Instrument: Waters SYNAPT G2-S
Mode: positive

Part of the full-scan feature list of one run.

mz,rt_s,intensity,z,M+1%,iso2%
313.237,744,2.6e2,-,-,-
280.098,744,2.4e2,-,-,-
453.848,744,2.1e2,-,-,-
241.106,744,2.0e2,-,-,-
369.298,744,1.9e2,-,-,-
167.118,744,1.8e2,-,-,-
228.233,744,1.6e2,-,-,-
295.190,744,1.5e2,-,-,-
125.091,747,8.4e2,-,-,-
354.284,747,5.4e2,-,-,-
327.252,747,3.6e2,-,-,-
152.120,747,3.3e2,-,-,-
257.101,747,2.7e2,-,-,-
124.076,747,2.2e2,-,-,-
269.208,747,2.1e2,-,-,-
226.161,747,2.1e2,-,-,-
351.155,747,2.0e2,-,-,-
178.098,747,1.9e2,-,-,-
172.112,747,1.7e2,-,-,-
399.306,747,1.4e2,-,-,-
684.202,751,2.1e3,-,-,-
685.202,751,2.0e3,1,57,-
123.941,751,5.1e2,-,-,-
399.177,751,4.8e2,-,-,-
705.132,751,4.2e2,1,67,-
255.122,751,4.1e2,-,-,-
180.113,751,3.0e2,-,-,-
688.198,751,2.9e2,-,-,-
258.140,751,2.5e2,-,-,-
188.119,751,2.1e2,-,-,-
263.199,751,2.0e2,-,-,-
200.240,751,1.8e2,-,-,-
259.114,756,5.7e2,-,-,-
261.148,756,4.0e2,-,-,-
191.105,756,2.2e2,-,-,-
505.860,756,1.8e2,-,-,-
815.707,756,1.7e2,-,-,-
183.094,756,1.5e2,-,-,-
149.023,756,1.5e2,-,-,-
371.162,759,1.9e3,-,-,-
